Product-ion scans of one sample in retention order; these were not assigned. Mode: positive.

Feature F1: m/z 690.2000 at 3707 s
BEGIN PEAKS
343.2868  4,
345.1917  4,
357.2161  6,
358.2870  7,
359.2051  6,
430.3325  6,
431.2509  21,
432.2608  31,
433.2689  50,
434.2756  26,
435.2644  22,
633.6743  100,
634.6908  73,
671.9660  5
END PEAKS

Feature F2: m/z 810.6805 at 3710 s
BEGIN PEAKS
124.9984  2,
146.9814  35,
184.0729  100,
207.9971  7,
252.2678  3,
264.2683  18,
315.1430  2,
605.5456  7,
626.5807  11,
627.5875  98,
685.2079  2,
750.5802  2,
751.5818  39,
810.6719  3
END PEAKS

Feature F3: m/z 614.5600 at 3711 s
BEGIN PEAKS
423.6566  3,
441.6631  6,
455.7301  3,
468.7195  4,
469.6908  16,
470.6757  4,
483.7162  5,
539.7108  3,
567.7954  3,
579.8449  17,
580.9928  3,
595.8853  100,
596.8339  45,
597.7498  15
END PEAKS

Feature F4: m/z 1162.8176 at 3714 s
BEGIN PEAKS
645.9422  24,
656.9365  43,
657.8798  22,
658.8990  100,
674.9990  26,
675.8939  40,
676.9695  84,
839.1403  29,
949.1161  19,
952.3876  22,
994.3809  34,
1001.1046  19,
1051.3132  40,
1145.1021  62
END PEAKS

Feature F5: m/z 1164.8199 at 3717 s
BEGIN PEAKS
510.6862  27,
583.0771  35,
593.3788  25,
604.7609  24,
742.8628  37,
916.6389  41,
985.2380  36,
1029.3292  24,
1052.2527  47,
1053.3704  82,
1120.0756  26,
1125.8359  35,
1129.2583  40,
1147.3335  100
END PEAKS

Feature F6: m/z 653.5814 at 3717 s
BEGIN PEAKS
95.0856  5,
123.1172  5,
217.1211  6,
296.3317  6,
297.2776  10,
298.2826  10,
311.2934  14,
312.2958  7,
396.3831  4,
485.3224  4,
541.3787  78,
597.4412  100,
634.6348  5,
635.6616  6
END PEAKS

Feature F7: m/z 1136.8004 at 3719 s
BEGIN PEAKS
526.7371  19,
535.2030  20,
630.9104  17,
631.9661  60,
632.8656  100,
648.8475  42,
649.8488  52,
650.8126  52,
813.0140  21,
896.9598  29,
952.2524  20,
973.0311  17,
975.0925  69,
1119.3066  36
END PEAKS

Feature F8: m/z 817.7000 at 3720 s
BEGIN PEAKS
184.1744  100,
185.1309  15,
186.1354  3,
631.8151  9,
632.8284  63,
654.9918  6,
655.9125  34,
759.8958  3,
799.9305  22,
800.9166  3
END PEAKS

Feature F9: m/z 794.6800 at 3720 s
BEGIN PEAKS
95.0856  3,
184.0729  3,
252.2684  13,
253.2717  12,
254.2751  3,
264.2685  100,
265.2719  91,
266.2749  27,
282.2792  11,
283.2825  11,
284.2844  3,
292.2990  3,
616.6310  4
END PEAKS

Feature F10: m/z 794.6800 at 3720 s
BEGIN PEAKS
602.8075  4,
612.8352  16,
613.8455  35,
614.8208  100,
615.8156  7,
616.8392  14,
630.8370  4,
631.8690  12,
632.8243  26,
735.7601  4,
751.7156  3
END PEAKS

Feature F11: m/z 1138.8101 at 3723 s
BEGIN PEAKS
461.6920  19,
500.2253  23,
550.5134  33,
551.7509  26,
556.5077  100,
634.1178  23,
653.0485  19,
829.0457  18,
899.0470  41,
1079.3436  35,
1107.2843  41,
1116.2014  20,
1117.1522  26,
1121.2969  59
END PEAKS

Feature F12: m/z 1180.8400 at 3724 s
BEGIN PEAKS
376.7270  43,
569.5217  26,
594.6764  28,
698.5650  44,
790.7107  29,
804.7236  80,
805.9922  38,
806.8416  47,
838.9758  31,
1069.1713  100,
1123.3118  27,
1162.6218  45,
1163.8398  30,
1166.2510  28
END PEAKS

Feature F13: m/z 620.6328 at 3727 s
BEGIN PEAKS
321.3886  7,
442.3901  5,
563.4706  10,
564.5283  48,
575.8267  3,
602.7923  100,
603.8706  7
END PEAKS

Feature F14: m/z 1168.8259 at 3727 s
BEGIN PEAKS
582.6924  22,
586.6414  16,
601.2957  21,
683.0422  31,
831.1112  17,
844.9680  36,
1007.0305  54,
1015.0435  17,
1056.1478  22,
1088.5920  100,
1133.2579  21,
1150.7520  18,
1151.3777  87,
1154.2399  20
END PEAKS

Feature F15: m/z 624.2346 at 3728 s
BEGIN PEAKS
149.0446  45,
167.0552  16,
221.0839  100,
225.0425  89,
227.0211  5,
239.0944  64,
281.0506  21,
295.1027  43,
299.0613  40,
313.1138  8,
355.0683  9,
359.0287  5,
369.1217  16,
605.6424  15
END PEAKS

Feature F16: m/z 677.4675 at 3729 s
BEGIN PEAKS
565.5555  10,
621.6165  100,
658.8866  3
END PEAKS

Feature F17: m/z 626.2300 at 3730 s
BEGIN PEAKS
149.0448  42,
221.0839  100,
222.0841  24,
223.0803  42,
225.0426  67,
227.0389  28,
239.0945  67,
241.0906  25,
295.1028  55,
296.1037  22,
297.1002  41,
299.0611  23,
371.1205  24,
608.5911  29
END PEAKS

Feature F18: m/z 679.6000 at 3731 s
BEGIN PEAKS
98.0966  3,
184.0730  5,
415.3177  2,
441.2082  3,
497.2671  2,
510.2860  3,
511.2872  6,
565.3478  5,
566.3458  42,
567.3489  100,
619.6492  4,
622.4097  12,
623.4113  72,
661.6655  3
END PEAKS

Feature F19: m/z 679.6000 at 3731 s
BEGIN PEAKS
566.6531  3,
567.6584  8,
620.0196  4,
621.7817  5,
622.6921  18,
623.6807  100,
660.9653  5,
661.8615  12,
662.8223  3
END PEAKS

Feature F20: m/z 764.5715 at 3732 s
BEGIN PEAKS
184.1520  94,
185.1113  21,
491.5819  90,
493.5806  90,
575.7319  75,
578.6787  14,
579.7556  58,
706.9464  19,
707.8583  31,
708.8633  16,
729.9023  26,
745.9856  40,
746.9396  100,
747.9102  40
END PEAKS

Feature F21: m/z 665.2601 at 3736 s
BEGIN PEAKS
283.3324  5,
382.6631  5,
552.5345  11,
606.8621  6,
607.7661  13,
608.6341  88,
609.5997  45,
616.8340  6,
617.8727  83,
618.8901  24,
628.8201  14,
629.8171  12,
646.8755  100,
647.8651  59
END PEAKS

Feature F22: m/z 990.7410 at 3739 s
BEGIN PEAKS
430.5291  15,
523.0302  9,
523.9509  9,
547.6693  14,
641.7812  9,
648.9393  18,
724.7395  9,
799.7914  9,
818.5204  11,
915.1703  22,
929.0149  12,
930.9800  17,
973.1664  100,
973.9623  9
END PEAKS

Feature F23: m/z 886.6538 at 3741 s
BEGIN PEAKS
210.2613  100,
246.1994  36,
635.6520  16,
701.9053  22,
745.9241  16,
773.1650  12,
774.0476  29,
775.0620  14,
827.0355  24,
828.1573  18,
828.9563  13,
868.1849  32,
869.0149  81,
870.0270  18
END PEAKS

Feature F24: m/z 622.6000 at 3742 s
BEGIN PEAKS
530.7460  9,
548.7379  4,
564.8345  2,
565.5669  3,
566.5898  28,
586.8587  3,
604.0109  3,
604.8591  100,
605.9160  8
END PEAKS

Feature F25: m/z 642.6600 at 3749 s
BEGIN PEAKS
296.3308  67,
297.3344  100,
469.4807  56,
470.4838  66,
483.4965  59,
484.4987  77,
497.5118  48,
498.5145  70,
511.5275  42,
512.5295  65,
526.5457  71,
540.5610  54,
554.5770  48,
624.6559  95
END PEAKS

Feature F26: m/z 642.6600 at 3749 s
BEGIN PEAKS
469.7534  17,
483.7127  17,
484.7090  13,
497.7029  14,
498.7125  12,
511.7472  13,
512.7512  13,
525.7781  15,
526.7508  14,
539.8065  13,
540.8049  12,
586.6835  14,
623.9097  80,
624.9130  100
END PEAKS

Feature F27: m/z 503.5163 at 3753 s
BEGIN PEAKS
109.1099  4,
123.1191  8,
149.1650  4,
151.1813  6,
165.1731  4,
167.1948  14,
191.2261  15,
205.2577  4,
251.3161  5,
370.6511  4,
459.6808  4,
484.5709  5,
485.6681  100,
486.5206  8
END PEAKS

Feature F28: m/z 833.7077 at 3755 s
BEGIN PEAKS
184.1108  100,
773.8081  2,
815.0323  2,
816.0226  15
END PEAKS

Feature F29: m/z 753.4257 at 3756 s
BEGIN PEAKS
363.4233  9,
390.4217  35,
391.4088  28,
480.5665  8,
628.8366  100,
629.8241  73,
655.8015  10,
694.8127  9,
696.7887  50,
697.8185  39,
709.6982  88,
710.7743  57,
734.8356  34,
735.8959  67
END PEAKS

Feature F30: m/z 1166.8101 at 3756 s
BEGIN PEAKS
556.4870  30,
574.7019  44,
582.5002  30,
871.2253  26,
900.4891  53,
910.2750  26,
911.6946  41,
943.1143  25,
970.5084  100,
1055.4275  33,
1069.4893  24,
1123.2141  32,
1149.1826  72,
1149.8677  51
END PEAKS

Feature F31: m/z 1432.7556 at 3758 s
BEGIN PEAKS
560.8799  63,
768.8112  81,
792.1483  46,
792.9424  71,
880.9460  71,
957.3132  53,
957.9897  81,
1101.4213  98,
1186.7728  45,
1253.0579  69,
1290.9467  49,
1362.2628  55,
1372.4978  65,
1412.6591  100
END PEAKS

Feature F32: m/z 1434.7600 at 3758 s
BEGIN PEAKS
355.4283  55,
824.3228  54,
839.0281  64,
842.6458  60,
1024.0540  73,
1119.2303  49,
1138.7808  72,
1210.3347  55,
1214.1821  50,
1341.5886  49,
1355.0033  58,
1364.4799  74,
1398.3953  100,
1416.4437  82
END PEAKS

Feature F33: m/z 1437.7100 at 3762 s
BEGIN PEAKS
490.8628  30,
679.6165  32,
815.6300  52,
840.8350  43,
843.0273  100,
887.9503  47,
1071.1368  42,
1232.7103  40,
1325.5261  53,
1329.1155  35,
1380.7264  51,
1405.8851  32,
1420.6378  46,
1433.7418  34
END PEAKS

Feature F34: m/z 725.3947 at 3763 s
BEGIN PEAKS
340.2116  39,
341.0322  3,
706.4081  6,
707.2585  10,
707.9896  33,
708.5972  100,
709.2356  3
END PEAKS

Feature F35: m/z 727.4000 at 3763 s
BEGIN PEAKS
333.3804  23,
340.1043  13,
341.1934  11,
342.1504  18,
351.4286  100,
552.8621  5,
669.8326  4,
670.8757  5,
707.6882  4,
708.9409  19,
709.7721  50,
710.6372  87,
711.2435  4,
713.0530  3
END PEAKS

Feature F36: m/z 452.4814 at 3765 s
BEGIN PEAKS
434.6590  100,
435.6431  57
END PEAKS

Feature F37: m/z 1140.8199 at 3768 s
BEGIN PEAKS
508.3009  29,
554.7622  31,
580.5901  31,
803.1415  32,
804.0325  36,
850.1309  28,
872.2250  37,
882.9309  27,
899.0670  31,
1028.0270  36,
1053.3505  55,
1085.2345  81,
1122.8475  100,
1123.8793  56
END PEAKS

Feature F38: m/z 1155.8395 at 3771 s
BEGIN PEAKS
551.4968  21,
553.5225  21,
571.6266  18,
841.0736  17,
866.1189  18,
994.9734  17,
1044.3057  22,
1096.3057  33,
1097.2434  19,
1098.7373  22,
1124.2549  34,
1128.5353  19,
1137.5880  27,
1138.3944  100
END PEAKS

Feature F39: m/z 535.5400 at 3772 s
BEGIN PEAKS
123.1529  3,
269.3094  6,
279.3067  8,
297.3552  4,
339.4155  3,
451.6851  5,
477.6603  7,
479.5704  13,
493.7227  6,
499.7639  17,
503.7503  4,
516.7706  12,
517.6942  100,
518.7584  5
END PEAKS

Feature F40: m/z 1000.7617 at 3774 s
BEGIN PEAKS
184.0752  3,
216.8325  4,
255.7102  3,
271.2490  4,
277.1427  4,
365.8058  4,
405.2927  3,
469.8700  3,
493.1548  3,
511.2645  3,
527.3204  3,
750.9570  4,
770.6263  4,
1000.7507  100
END PEAKS

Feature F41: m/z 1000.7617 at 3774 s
BEGIN PEAKS
629.7423  7,
642.8942  6,
659.0099  28,
659.9287  5,
676.9791  10,
821.0054  6,
838.9962  8,
919.4248  5,
941.2814  6,
943.2792  10,
945.2817  6,
967.2478  5,
983.1027  100,
984.3616  9
END PEAKS

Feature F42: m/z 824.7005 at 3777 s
BEGIN PEAKS
184.1099  17,
556.6385  3,
641.8656  4,
683.7993  18,
764.8721  12,
765.8417  100,
766.8154  2,
806.9504  14
END PEAKS

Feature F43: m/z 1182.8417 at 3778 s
BEGIN PEAKS
580.5740  25,
581.6215  23,
595.5659  24,
678.9296  25,
817.1293  23,
1021.1147  22,
1031.2250  36,
1043.4445  22,
1123.3903  28,
1137.4773  27,
1139.7593  27,
1165.0355  100,
1166.0652  33,
1174.6907  22
END PEAKS

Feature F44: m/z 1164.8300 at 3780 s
BEGIN PEAKS
568.4773  9,
660.0361  11,
660.8654  32,
678.9962  100,
841.0420  34,
909.0990  14,
931.2008  11,
985.1570  9,
1002.3625  34,
1003.3103  31,
1076.4064  10,
1121.3970  10,
1147.3116  33,
1155.7408  9
END PEAKS

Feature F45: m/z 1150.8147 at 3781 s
BEGIN PEAKS
501.5669  16,
524.8866  14,
547.6388  14,
548.5809  100,
566.6372  11,
576.4469  11,
644.8756  11,
645.9677  15,
664.9265  28,
827.3911  14,
891.1251  12,
989.1395  25,
1119.0725  20,
1133.2725  49
END PEAKS

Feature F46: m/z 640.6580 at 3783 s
BEGIN PEAKS
464.6643  8,
478.7061  4,
496.6960  5,
510.7114  14,
520.7594  4,
524.7393  13,
538.7347  9,
552.7614  10,
566.7950  12,
578.8109  5,
580.8101  12,
594.7911  11,
604.8383  4,
622.8375  100
END PEAKS

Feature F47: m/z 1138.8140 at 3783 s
BEGIN PEAKS
248.1934  49,
382.1608  57,
574.1775  51,
598.1734  52,
613.0150  53,
652.8165  64,
740.3508  55,
791.6848  58,
839.1879  51,
871.1892  53,
890.9381  71,
967.6056  66,
1087.6956  100,
1121.2577  79
END PEAKS

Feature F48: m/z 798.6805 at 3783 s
BEGIN PEAKS
184.1021  42,
358.2831  3,
459.5550  13,
618.7665  5,
636.9401  7,
657.8529  100,
686.9545  4,
738.9866  4,
739.8199  22,
740.8301  4,
742.9344  5,
755.0514  3,
780.9124  67,
781.9673  4
END PEAKS

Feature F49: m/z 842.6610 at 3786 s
BEGIN PEAKS
184.1266  100,
504.6009  3,
578.6508  2,
657.8215  96,
680.9402  2,
729.9667  2,
825.0310  7
END PEAKS

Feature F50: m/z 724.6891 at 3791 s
BEGIN PEAKS
364.4308  8,
538.7479  6,
623.6617  6,
665.9232  5,
666.8997  27,
667.9225  5,
668.8351  6,
678.4368  5,
679.6073  100,
681.8207  13,
689.9459  8,
706.0142  20,
706.9233  45,
707.9340  14
END PEAKS

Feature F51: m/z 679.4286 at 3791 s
BEGIN PEAKS
109.1016  5,
184.0736  5,
264.2684  13,
265.2527  9,
280.2644  6,
282.2790  22,
292.2998  5,
300.2897  19,
310.3118  5,
328.3212  7,
455.1800  14,
511.2429  100,
660.6694  9,
661.6760  8
END PEAKS

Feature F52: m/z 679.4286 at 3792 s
BEGIN PEAKS
511.4886  3,
567.4769  28,
622.1930  2,
623.5618  100,
624.6135  3,
660.9166  8,
661.9189  7
END PEAKS

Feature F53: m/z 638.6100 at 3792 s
BEGIN PEAKS
283.3484  13,
338.4176  8,
339.3812  6,
341.4144  21,
396.4808  4,
440.6625  4,
564.8359  4,
602.8555  7,
603.7723  6,
604.8356  32,
610.7995  3,
619.8707  14,
620.8334  100,
621.6281  10
END PEAKS

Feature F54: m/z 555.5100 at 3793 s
BEGIN PEAKS
145.1723  5,
173.1637  25,
201.2296  100,
203.2301  4,
219.2450  8,
443.4994  4,
457.5310  5,
485.5216  7,
499.4724  21,
500.5573  5,
520.7863  9,
536.7831  13,
537.7513  32,
538.7184  19
END PEAKS

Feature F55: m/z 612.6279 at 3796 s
BEGIN PEAKS
355.3081  5,
357.2722  9,
371.3778  4,
380.6604  5,
408.6530  2,
552.8948  3,
555.5672  9,
556.6273  20,
566.8646  3,
576.8378  6,
578.8912  21,
593.8547  6,
594.8484  100,
595.8169  4
END PEAKS

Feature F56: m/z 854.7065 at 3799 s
BEGIN PEAKS
184.0731  100,
185.0770  7,
670.6050  3,
671.6136  33,
795.6040  18
END PEAKS

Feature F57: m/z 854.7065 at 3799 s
BEGIN PEAKS
184.1666  9,
613.9586  3,
672.0142  4,
711.7950  3,
713.9055  18,
741.9299  5,
742.9885  6,
767.9487  4,
794.8678  10,
795.8557  100,
796.7800  3,
836.2281  5,
837.0204  20,
838.0057  5
END PEAKS

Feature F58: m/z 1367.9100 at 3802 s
BEGIN PEAKS
547.0984  35,
605.7571  36,
661.1166  31,
685.8266  31,
780.9996  36,
792.0608  43,
808.5482  29,
820.6956  47,
1020.0885  30,
1162.2057  43,
1309.4835  34,
1333.4838  30,
1349.0505  51,
1350.3688  100
END PEAKS

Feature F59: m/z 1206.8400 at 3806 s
BEGIN PEAKS
566.9108  27,
568.1971  21,
604.5894  22,
641.0005  25,
983.1129  23,
1043.2130  31,
1044.2451  41,
1045.1521  83,
1066.1151  21,
1074.2482  20,
1105.2313  20,
1117.3070  20,
1188.4729  28,
1189.3204  100
END PEAKS

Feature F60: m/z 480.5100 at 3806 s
BEGIN PEAKS
462.6865  100,
463.6583  28
END PEAKS

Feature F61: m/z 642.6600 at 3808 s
BEGIN PEAKS
297.3340  5,
353.3967  6,
413.4176  9,
414.4212  6,
427.4344  4,
428.4360  4,
483.4962  10,
484.4991  12,
497.5097  4,
498.5144  5,
596.6238  5,
623.6510  4,
624.6562  15,
642.6672  100
END PEAKS

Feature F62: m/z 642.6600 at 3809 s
BEGIN PEAKS
437.6632  10,
438.6758  7,
482.7231  6,
483.7140  24,
484.7103  17,
497.7182  8,
498.7318  7,
581.8153  5,
582.8641  6,
595.8618  7,
596.8645  9,
623.9238  68,
624.8704  100,
625.6962  5
END PEAKS

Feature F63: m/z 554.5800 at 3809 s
BEGIN PEAKS
173.1989  31,
201.1855  100,
201.8160  16,
203.2594  3,
219.2709  6,
479.7781  5,
501.7907  6,
508.7708  4,
509.7745  3,
518.7777  4,
519.7365  21,
535.8585  11,
536.8856  36,
537.7689  61
END PEAKS

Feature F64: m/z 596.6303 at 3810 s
BEGIN PEAKS
560.7956  7,
577.8782  20,
578.8206  100,
579.8412  4
END PEAKS

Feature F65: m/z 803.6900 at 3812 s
BEGIN PEAKS
184.1114  100,
185.0232  10,
186.1025  2,
662.9510  3,
785.0161  4,
785.9691  27
END PEAKS

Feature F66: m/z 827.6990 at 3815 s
BEGIN PEAKS
184.1790  100,
185.0906  22,
643.8424  18,
666.9071  4,
685.9521  3,
686.8793  7,
687.9749  62,
741.7438  3,
769.9279  9,
770.9930  3,
785.8911  6,
810.3022  8,
811.0647  60,
811.9669  3
END PEAKS

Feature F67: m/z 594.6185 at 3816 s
BEGIN PEAKS
239.2696  20,
268.3199  50,
576.8223  80,
577.7890  100
END PEAKS

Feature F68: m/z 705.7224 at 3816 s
BEGIN PEAKS
95.0853  3,
109.1011  4,
111.1174  2,
123.1168  4,
184.0730  100,
185.0765  11,
313.2727  2,
537.3158  3,
593.3687  4,
673.6617  3
END PEAKS

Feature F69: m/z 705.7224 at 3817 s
BEGIN PEAKS
184.1332  25,
365.3846  7,
393.4405  9,
564.7517  10,
579.4626  8,
645.8488  12,
647.8424  11,
649.5595  36,
659.9194  7,
669.8867  9,
673.8682  15,
686.8964  43,
687.8728  100,
688.8969  16
END PEAKS

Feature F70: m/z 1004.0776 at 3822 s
BEGIN PEAKS
443.4672  6,
471.5298  6,
496.7898  86,
497.6816  5,
508.7055  100,
659.1289  7,
665.8646  5,
680.0053  4,
721.8241  4,
943.9949  13,
968.2507  5,
969.0671  5,
986.1160  32,
1004.0811  43
END PEAKS

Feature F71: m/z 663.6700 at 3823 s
BEGIN PEAKS
352.3914  4,
383.1383  2,
439.2028  24,
495.2644  100,
551.3273  44,
607.3892  10,
607.5237  4,
646.7180  5
END PEAKS

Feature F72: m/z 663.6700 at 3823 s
BEGIN PEAKS
551.5259  11,
607.6022  100,
608.6160  3,
616.9414  3,
645.1261  2,
645.9288  11,
646.9717  21
END PEAKS

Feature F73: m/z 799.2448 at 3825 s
BEGIN PEAKS
184.1503  100,
504.5250  3,
560.8170  6,
658.8550  52,
659.8785  48,
684.0231  3,
688.8289  4,
740.0184  4,
741.9667  8,
743.9872  3,
756.9675  4,
781.9568  54,
782.9727  15,
784.0551  3
END PEAKS

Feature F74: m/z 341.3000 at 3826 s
BEGIN PEAKS
95.1049  100,
109.1410  64,
110.0214  5,
111.1441  73,
123.1522  81,
137.1300  57,
137.9209  6,
150.1794  6,
151.1832  30,
152.1595  5,
249.9422  4,
299.9469  4,
324.3804  5,
325.2430  13
END PEAKS

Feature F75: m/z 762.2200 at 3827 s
BEGIN PEAKS
149.0447  32,
151.0413  12,
167.0553  12,
184.0729  100,
185.0764  14,
221.0840  13,
281.0506  13,
283.0478  14,
299.0612  21,
300.0620  20,
301.0587  34,
357.0668  14,
361.0255  25,
417.0333  16
END PEAKS

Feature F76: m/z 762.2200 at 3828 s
BEGIN PEAKS
184.1104  32,
281.0910  55,
282.1219  43,
283.1199  72,
284.1505  24,
430.2025  22,
431.2101  55,
432.2421  31,
433.2122  34,
504.2720  27,
505.2408  83,
506.2560  65,
507.2381  100,
620.8706  30
END PEAKS

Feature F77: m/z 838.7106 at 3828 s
BEGIN PEAKS
120.9663  3,
146.9815  22,
184.0729  49,
207.9975  19,
264.2679  3,
292.3000  3,
496.5400  3,
497.5474  5,
631.5671  4,
654.6121  14,
655.6187  100,
773.5446  3,
778.6066  4,
779.6117  35
END PEAKS

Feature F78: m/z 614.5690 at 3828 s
BEGIN PEAKS
341.4201  7,
496.7679  31,
497.7830  100,
498.7258  2,
551.7891  9,
558.6449  7,
579.7928  13,
595.8584  11,
596.9276  9,
597.7620  4
END PEAKS

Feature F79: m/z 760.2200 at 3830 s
BEGIN PEAKS
149.0447  81,
167.0555  28,
184.0731  66,
221.0841  37,
225.0424  36,
281.0508  56,
299.0616  100,
300.0619  37,
301.0586  45,
355.0699  31,
357.0673  28,
359.0283  57,
361.0259  51,
417.0345  44
END PEAKS

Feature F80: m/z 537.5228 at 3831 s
BEGIN PEAKS
141.1633  5,
155.1438  9,
169.2076  5,
280.3191  4,
282.2542  4,
495.1071  3,
495.8163  3,
501.8123  6,
504.3222  12,
508.7953  18,
509.7791  20,
518.7479  39,
519.9599  100,
520.8469  3
END PEAKS

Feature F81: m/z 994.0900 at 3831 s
BEGIN PEAKS
240.2682  5,
241.2715  3,
268.2995  7,
269.3029  6,
296.3307  4,
297.3342  4,
478.5315  2,
479.5379  4,
496.5450  50,
497.5482  100,
498.5507  51
END PEAKS

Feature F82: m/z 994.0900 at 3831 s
BEGIN PEAKS
496.7174  53,
497.7046  100,
498.6743  47,
499.3529  2
END PEAKS

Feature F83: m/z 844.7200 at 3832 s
BEGIN PEAKS
124.9998  3,
184.0730  100,
185.0766  25,
186.0773  15
END PEAKS

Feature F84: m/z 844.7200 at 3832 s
BEGIN PEAKS
184.1418  45,
185.1004  14,
186.1745  9,
659.8195  100,
683.0082  4,
825.9719  2,
827.0028  24
END PEAKS

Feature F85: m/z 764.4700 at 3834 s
BEGIN PEAKS
149.0446  75,
151.0412  46,
184.0731  67,
283.0484  64,
299.0607  48,
300.0626  49,
301.0584  100,
302.0595  64,
303.0560  49,
357.0674  54,
361.0249  71,
362.0263  56,
363.0226  51,
419.0323  60
END PEAKS

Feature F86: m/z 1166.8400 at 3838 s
BEGIN PEAKS
555.6150  37,
590.0499  52,
590.8476  38,
605.7494  37,
610.7297  63,
818.7913  38,
829.3130  36,
894.9861  40,
1051.8136  50,
1054.2111  39,
1091.2650  38,
1109.4253  43,
1135.3113  54,
1149.0856  100
END PEAKS

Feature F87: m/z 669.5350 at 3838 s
BEGIN PEAKS
501.3486  10,
557.4109  100,
613.4734  45,
651.6472  2,
669.5386  11
END PEAKS

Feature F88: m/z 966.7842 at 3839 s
BEGIN PEAKS
468.7509  16,
469.7444  38,
496.7461  15,
497.7996  42,
498.8182  32,
587.7607  15,
596.9250  100,
597.8608  48,
811.7833  24,
853.8514  18,
855.1190  29,
907.1024  15,
948.3960  19,
949.2025  53
END PEAKS

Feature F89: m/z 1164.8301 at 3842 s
BEGIN PEAKS
315.2713  16,
506.6052  21,
568.7170  16,
586.6487  31,
590.4729  20,
592.7112  26,
614.9544  17,
678.8425  33,
692.3305  27,
730.0392  18,
1003.1285  38,
1055.2080  100,
1147.0914  36,
1156.3564  41
END PEAKS

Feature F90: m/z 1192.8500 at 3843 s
BEGIN PEAKS
581.8727  15,
588.8909  23,
590.7157  15,
596.9341  19,
603.3489  21,
604.6769  17,
616.6569  25,
618.8030  15,
640.8750  19,
1020.2229  19,
1075.5634  20,
1081.2452  27,
1133.4468  18,
1175.3840  100
END PEAKS

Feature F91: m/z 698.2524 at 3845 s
BEGIN PEAKS
149.0447  62,
167.0552  23,
209.0113  4,
221.0839  100,
225.0426  90,
227.0217  5,
239.0945  64,
281.0508  28,
295.1027  44,
299.0614  54,
313.1134  8,
355.0692  11,
359.0289  3,
369.1214  19
END PEAKS

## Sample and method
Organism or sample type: Homo sapiens
Instrument: LTQ Orbitrap Velos
Study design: Lipidomics of primary human airway epithelial cells infected with icMERS-CoV or mock-infected, sampled over a 0-48 h time course. The study asks how the host lipid profile changes during coronavirus infection.
Preparation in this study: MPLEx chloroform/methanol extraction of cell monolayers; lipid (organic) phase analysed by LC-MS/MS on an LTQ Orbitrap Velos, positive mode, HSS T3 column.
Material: primary human airway epithelial cells
Time: 36 h
Treatment: icMERS-CoV infection
Method: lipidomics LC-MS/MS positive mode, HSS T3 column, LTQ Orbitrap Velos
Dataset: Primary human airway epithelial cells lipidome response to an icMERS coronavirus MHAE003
